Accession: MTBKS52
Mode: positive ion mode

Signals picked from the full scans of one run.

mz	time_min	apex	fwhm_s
114.972	4.69	1.3e1	2
159.963	4.69	9.5e0	6
102.032	4.69	7.2e0	6
117.937	4.70	6.1e0	5
184.979	4.70	6.1e0	5
159.970	4.72	8.5e0	4
130.014	4.72	7.1e0	6
577.159	4.73	3.9e1	7
557.175	4.73	2.5e1	3
112.015	4.73	1.5e1	3
186.964	4.74	3.3e1	13
158.001	4.74	1.3e1	5
114.974	4.76	8.1e0	5
112.966	4.77	1.1e1	6
480.139	4.77	9.5e0	3
171.145	4.78	5.1e0	4
115.969	4.79	1.3e1	12
143.965	4.79	9.1e0	4
102.096	4.79	5.1e0	4
171.987	4.80	9.0e0	4
595.168	4.81	4.0e1	4
577.167	4.81	3.5e1	8
129.956	4.81	4.1e0	4
117.944	4.82	1.0e1	7
815.208	4.84	1.9e1	5
758.689	4.84	4.1e0	4
678.105	4.85	3.0e1	3
858.166	4.85	1.0e1	5
1624.344	4.85	2.4e1	3
211.134	4.85	1.4e1	3
1564.342	4.86	1.3e1	3
706.103	4.86	5.1e0	3
1594.371	4.87	2.6e1	4
785.197	4.87	2.0e1	4
775.486	4.87	1.4e1	4
1264.354	4.87	1.1e1	3
770.223	4.88	2.4e1	5
649.085	4.88	2.0e1	6
798.159	4.89	2.3e1	5
770.715	4.89	1.8e1	4
145.928	4.89	6.4e0	7
102.010	4.89	6.1e0	5
579.058	4.90	6.1e0	4
145.034	4.90	4.1e0	2
625.171	4.91	1.6e1	4
510.139	4.91	1.5e1	3
516.159	4.94	3.5e1	3
677.215	4.94	3.4e1	3
624.294	4.95	1.9e1	6
100.509	4.95	9.1e0	5
258.888	4.95	3.0e0	3
567.190	4.96	3.4e1	4
186.966	4.96	3.0e1	5
568.178	4.96	1.2e1	5
102.092	4.97	5.1e0	5
700.208	4.99	1.6e1	4
690.203	4.99	9.1e0	3
142.986	4.99	5.1e0	5
355.130	5.00	2.5e1	4
186.961	5.01	3.3e1	14
193.094	5.02	1.0e1	5
117.950	5.02	6.1e0	4
742.234	5.02	5.1e0	3
100.511	5.03	8.0e0	9
331.083	5.04	2.1e1	3
569.334	5.06	1.7e1	3
137.986	5.06	5.1e0	5
149.958	5.06	3.0e0	4
624.260	5.07	8.1e0	4
171.996	5.09	1.2e1	4
110.021	5.10	1.6e1	6
442.227	5.10	1.3e1	4
111.990	5.12	1.6e1	4
595.178	5.12	3.5e1	5
115.967	5.15	1.4e1	4
114.973	5.15	8.1e0	6
113.017	5.15	5.1e0	3
186.960	5.16	3.2e1	7
138.980	5.17	3.3e0	3
102.098	5.18	6.1e0	3
110.022	5.18	1.5e1	4
143.960	5.18	8.1e0	7
115.971	5.19	1.9e1	4
100.512	5.19	1.0e1	3
154.994	5.20	1.0e1	4
824.119	5.20	5.1e0	5
105.035	5.23	1.9e1	3
289.010	5.23	6.9e0	4
112.522	5.23	4.1e0	4
112.019	5.23	1.8e1	7
130.011	5.23	8.1e0	5
102.093	5.25	7.1e0	3
117.944	5.26	1.0e1	4
546.054	5.28	1.6e1	3
139.024	5.28	4.1e0	5
112.994	5.28	3.0e0	6
525.138	5.29	3.4e1	3
1040.199	5.29	3.3e1	3
634.082	5.29	1.4e1	4
541.133	5.29	1.0e1	4
801.198	5.29	9.1e0	4
115.966	5.29	9.1e0	4
757.213	5.29	2.8e1	2
522.248	5.29	2.7e1	4
159.970	5.29	9.6e0	6
829.197	5.30	2.5e1	6
158.006	5.30	1.7e1	7
469.049	5.30	1.5e1	3
713.281	5.31	1.2e1	5
100.512	5.31	1.1e1	11
735.174	5.32	5.1e0	2
111.519	5.32	5.1e0	4
128.953	5.33	3.9e1	3
186.961	5.33	3.3e1	7
801.239	5.34	1.2e1	3
102.091	5.34	5.2e0	4
172.002	5.34	1.2e1	5
137.979	5.36	7.1e0	3
111.985	5.37	1.7e1	3
143.961	5.37	1.3e1	6
110.020	5.38	1.7e1	11
114.976	5.38	7.1e0	5
110.023	5.40	1.7e1	8
115.965	5.40	1.3e1	7
130.016	5.40	1.0e1	3
126.965	5.40	6.1e0	11
101.014	5.40	2.0e0	3
143.033	5.41	5.1e0	4
100.013	5.42	3.0e0	4
112.956	5.43	1.0e1	3
102.091	5.43	9.1e0	6
145.935	5.44	1.5e1	6
775.220	5.45	1.5e1	4
102.031	5.45	5.1e0	5
111.990	5.45	1.9e1	8
392.274	5.45	6.1e0	5
112.521	5.46	7.1e0	7
112.020	5.47	1.7e1	12
145.932	5.47	1.1e1	7
741.215	5.48	1.0e1	4
113.022	5.48	4.1e0	3
111.987	5.52	1.8e1	6
743.150	5.52	7.1e0	3
186.961	5.53	2.7e1	3
177.061	5.53	1.1e1	5
114.974	5.54	1.2e1	6
737.243	5.54	1.0e1	2
172.001	5.55	1.5e1	3
102.015	5.55	8.1e0	4
557.168	5.56	2.5e1	4
112.019	5.56	2.2e1	15
112.966	5.56	1.3e1	3
433.245	5.57	1.8e1	2
110.018	5.61	1.5e1	8
102.035	5.61	4.6e0	3
145.929	5.63	9.1e0	9
129.950	5.63	7.1e0	6
599.319	5.64	2.7e1	3
158.011	5.65	1.2e1	4
112.518	5.66	6.1e0	9
100.510	5.67	1.1e1	12
130.009	5.67	9.1e0	5
115.968	5.67	1.4e1	10
111.985	5.68	2.2e1	5
143.966	5.68	9.1e0	7
102.013	5.68	6.8e0	6
155.001	5.69	1.5e1	4
568.164	5.69	1.1e1	3
117.934	5.69	4.1e0	6
741.195	5.70	1.2e1	5
110.021	5.70	1.2e1	4
102.090	5.72	6.6e0	7
114.979	5.72	8.7e0	7
100.508	5.73	9.9e0	6
126.962	5.76	9.1e0	3
330.081	5.77	2.1e1	6
158.007	5.77	1.9e1	5
114.964	5.77	8.1e0	3
102.012	5.78	1.1e1	4
139.988	5.78	8.3e0	7
115.971	5.79	1.5e1	3
331.230	5.79	5.1e0	5
114.977	5.81	9.1e0	5
112.968	5.82	9.7e0	5
110.020	5.84	1.8e1	6
117.940	5.84	7.8e0	6
165.031	5.85	7.1e0	3
111.985	5.87	2.2e1	9
149.954	5.87	7.1e0	3
151.955	5.87	3.0e0	4
139.041	5.88	2.9e1	4
154.994	5.88	1.4e1	6
1573.553	5.88	4.1e0	3
775.208	5.89	1.4e1	3
233.993	5.89	1.1e1	4
117.965	5.89	8.1e0	5
985.070	5.89	5.9e0	3
121.033	5.89	1.6e1	4
182.983	5.89	1.2e1	5
1478.287	5.89	6.1e0	5
169.983	5.90	1.4e1	9
112.958	5.92	1.2e1	3
1544.458	5.92	5.1e0	5
341.144	5.93	1.0e1	3
102.096	5.93	7.0e0	15
165.985	5.94	5.1e0	5
158.008	5.95	1.2e1	6
115.966	5.96	1.4e1	10
186.963	5.98	3.8e1	5
156.969	5.98	1.0e1	7
211.129	5.99	6.1e0	4
156.975	6.00	1.4e1	4
1469.665	6.00	1.1e1	4
1704.778	6.00	2.1e1	3
130.012	6.00	7.3e0	3
113.016	6.00	4.1e0	4
353.093	6.05	1.0e1	3
100.013	6.07	7.1e0	2
102.016	6.08	7.5e0	7
112.963	6.11	1.7e1	6
630.149	6.11	1.3e1	3
111.986	6.12	1.9e1	13
130.006	6.12	1.0e1	6
154.993	6.13	1.4e1	4
117.934	6.13	6.1e0	3
158.005	6.14	1.6e1	12
199.987	6.14	3.0e0	4
691.232	6.16	1.0e1	6
139.989	6.16	1.6e1	5
112.519	6.21	4.1e0	7
557.167	6.22	3.5e1	3
130.007	6.22	8.1e0	3
149.951	6.22	7.1e0	9
169.978	6.23	1.5e1	3
114.975	6.23	1.1e1	9
102.012	6.23	6.8e0	3
143.039	6.23	5.1e0	6
509.160	6.25	9.1e0	5
109.966	6.25	4.1e0	5
112.959	6.26	1.8e1	7
115.968	6.27	1.5e1	6
689.217	6.27	3.1e1	5
111.521	6.29	6.9e0	4
100.011	6.29	5.1e0	3
169.984	6.30	1.3e1	4
241.885	6.30	1.1e1	3
1461.750	6.30	7.1e0	2
179.149	6.31	1.6e1	7
141.000	6.31	6.1e0	3
111.985	6.32	2.2e1	5
111.524	6.32	8.1e0	7
110.022	6.33	1.9e1	18
669.191	6.34	2.1e1	6
102.095	6.34	6.1e0	4
159.964	6.35	1.3e1	2
156.966	6.35	9.0e0	4
171.999	6.36	1.3e1	9
143.964	6.36	1.0e1	5
182.987	6.36	1.0e1	5
161.137	6.36	9.1e0	7
111.522	6.36	6.9e0	5
130.012	6.37	8.1e0	5
418.091	6.38	1.6e1	3
824.289	6.38	2.2e1	2
100.510	6.38	1.7e1	16
817.196	6.38	1.0e1	4
807.707	6.38	7.1e0	4
186.964	6.39	3.9e1	7
112.019	6.39	2.8e1	29
832.163	6.39	1.8e1	6
158.005	6.40	1.7e1	7
729.201	6.45	1.7e1	3
130.009	6.45	1.3e1	2
112.521	6.45	6.1e0	5
113.015	6.45	4.1e0	4
419.101	6.46	2.6e1	5
182.992	6.48	1.1e1	4
241.884	6.48	9.9e0	5
124.967	6.52	4.1e0	4
213.895	6.52	4.1e0	4
170.974	6.52	3.0e0	6
112.967	6.53	1.4e1	2
114.976	6.53	9.6e0	7
112.018	6.56	2.8e1	19
111.522	6.56	1.0e1	5
113.020	6.58	6.1e0	4
158.007	6.59	1.9e1	7
115.967	6.59	1.8e1	5
112.962	6.59	1.6e1	6
139.988	6.59	1.2e1	5
102.512	6.60	3.0e0	8
127.974	6.61	4.1e0	6
154.000	6.61	3.0e0	6
154.995	6.62	1.9e1	4
111.984	6.63	2.3e1	12
183.962	6.63	3.0e0	2
100.510	6.64	1.9e1	4
142.970	6.64	6.1e0	5
141.001	6.65	7.1e0	6
711.354	6.65	5.1e0	4
147.973	6.66	4.1e0	5
158.003	6.67	1.2e1	4
182.975	6.67	1.0e1	7
764.410	6.67	4.1e0	3
138.981	6.67	2.0e0	5
144.988	6.68	3.0e0	5
114.972	6.69	1.2e1	6
111.522	6.69	9.1e0	7
156.974	6.70	1.0e1	4
117.959	6.71	1.0e1	8
129.957	6.71	5.1e0	4
139.986	6.72	1.3e1	5
110.020	6.73	2.4e1	11
154.990	6.73	2.1e1	6
171.991	6.73	1.1e1	4
117.929	6.75	7.1e0	3
177.054	6.75	3.0e0	3
145.933	6.76	1.6e1	5
147.957	6.76	3.0e0	3
246.884	6.76	2.0e0	5
258.894	6.76	1.2e1	4
102.024	6.77	9.1e0	4
391.288	6.77	3.0e0	3
176.975	6.78	6.1e0	3
110.518	6.79	5.1e0	7
149.947	6.79	4.1e0	4
169.977	6.80	2.2e1	13
115.966	6.80	2.1e1	5
202.952	6.80	2.0e0	4
129.952	6.81	6.1e0	4
166.973	6.81	3.0e0	6
112.520	6.82	7.8e0	2
238.938	6.82	4.1e0	2
100.959	6.82	3.0e0	3
114.980	6.84	1.1e1	2
241.891	6.85	1.3e1	8
125.963	6.85	4.1e0	5
159.969	6.86	1.1e1	3
101.508	6.86	5.1e0	3
131.931	6.86	3.0e0	3
102.091	6.87	7.1e0	6
114.972	6.87	1.4e1	5
142.964	6.87	5.1e0	6
210.959	6.87	2.0e0	5
113.014	6.88	6.1e0	8
100.013	6.88	5.1e0	10
100.510	6.89	1.5e1	7
145.934	6.89	1.3e1	12
201.015	6.89	6.1e0	10
129.957	6.89	6.1e0	2
111.520	6.93	1.3e1	12
102.096	6.93	5.1e0	5
185.980	6.93	3.0e0	5
111.984	6.93	2.7e1	23
153.005	6.95	5.1e0	6
154.986	6.96	1.8e1	4
100.017	6.96	4.1e0	4
599.321	6.97	2.9e1	7
127.966	6.98	4.1e0	4
178.998	6.98	7.1e0	4
315.237	6.98	5.1e0	3
497.156	6.99	1.4e1	5
113.020	7.00	9.1e0	3
158.005	7.01	1.9e1	9
126.955	7.01	4.1e0	3
223.992	7.01	3.0e0	4
275.885	7.02	4.1e0	4
141.009	7.03	6.1e0	4
182.986	7.04	1.6e1	5
333.090	7.04	1.3e1	7
100.014	7.04	4.1e0	7
109.526	7.04	3.0e0	4
109.986	7.04	3.0e0	4
159.964	7.04	1.3e1	9
114.974	7.04	1.2e1	6
112.523	7.05	4.1e0	3
137.990	7.06	7.1e0	3
332.082	7.10	3.1e1	4
102.015	7.11	9.1e0	4
307.096	7.13	2.6e1	6
360.280	7.13	2.1e1	5
374.295	7.14	2.4e1	3
177.129	7.14	1.4e1	4
112.960	7.14	1.3e1	10
114.977	7.14	7.1e0	5
257.197	7.15	1.4e1	7
133.103	7.15	8.1e0	5
139.997	7.15	1.8e1	5
172.001	7.15	1.7e1	6
557.162	7.15	1.7e1	4
182.987	7.15	1.2e1	5
112.523	7.15	6.1e0	4
497.158	7.16	2.0e1	3
235.172	7.16	1.2e1	4
102.011	7.16	4.1e0	4
115.969	7.18	1.6e1	10
135.125	7.18	6.1e0	3
346.265	7.18	4.1e0	5
108.965	7.19	3.0e0	3
101.015	7.21	3.0e0	5
